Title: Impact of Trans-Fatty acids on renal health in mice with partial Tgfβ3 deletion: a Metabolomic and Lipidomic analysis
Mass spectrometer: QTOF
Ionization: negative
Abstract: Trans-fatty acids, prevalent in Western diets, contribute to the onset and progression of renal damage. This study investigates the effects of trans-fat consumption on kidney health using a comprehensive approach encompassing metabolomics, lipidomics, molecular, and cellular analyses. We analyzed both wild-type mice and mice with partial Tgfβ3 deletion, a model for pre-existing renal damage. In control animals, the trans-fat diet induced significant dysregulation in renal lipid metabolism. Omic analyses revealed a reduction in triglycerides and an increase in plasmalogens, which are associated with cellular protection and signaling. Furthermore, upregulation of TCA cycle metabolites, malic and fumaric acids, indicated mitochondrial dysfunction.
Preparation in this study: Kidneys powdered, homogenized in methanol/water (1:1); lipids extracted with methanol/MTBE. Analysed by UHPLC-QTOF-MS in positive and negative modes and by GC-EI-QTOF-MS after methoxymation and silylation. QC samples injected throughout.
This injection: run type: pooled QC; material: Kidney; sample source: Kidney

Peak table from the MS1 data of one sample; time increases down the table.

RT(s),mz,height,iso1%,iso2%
1879,179.904,9.0e2,-,-
1881,290.937,1.0e3,-,-
1881,1024.943,9.2e2,-,-
1882,126.881,3.6e3,-,-
1882,308.909,9.8e2,-,-
1882,117.936,9.7e2,-,-
1882,962.934,9.2e2,-,-
1882,165.979,9.0e2,-,-
1883,262.938,1.0e3,-,-
1884,136.863,1.8e3,-,-
1884,180.913,1.7e3,-,-
1884,203.940,9.8e2,-,-
1884,449.970,9.6e2,-,-
1885,219.968,1.1e3,-,-
1885,174.997,9.3e2,-,-
1886,207.920,1.0e3,-,-
1887,104.962,9.1e2,-,-
1888,188.947,1.2e3,-,-
1888,95.953,1.1e3,-,-
1888,236.930,9.6e2,-,-
1888,728.958,9.4e2,-,-
1888,366.904,9.2e2,-,-
1889,384.866,9.6e2,-,-
1890,137.901,1.1e3,-,-
1891,166.924,1.1e3,-,-
1891,310.962,9.9e2,-,-
1891,696.967,8.9e2,-,-
1892,180.900,2.3e3,-,-
1892,152.897,1.4e3,-,-
1892,256.935,1.0e3,-,-
1894,116.986,1.4e3,-,-
1895,129.867,1.4e3,-,-
1895,204.956,1.3e3,-,-
1895,119.945,1.2e3,-,-
1895,213.916,9.7e2,-,-
1896,788.943,3.3e3,-,-
1896,938.932,3.0e3,-,-
1897,119.932,1.4e3,-,-
1897,340.204,1.0e3,-,-
1897,118.943,9.9e2,-,-
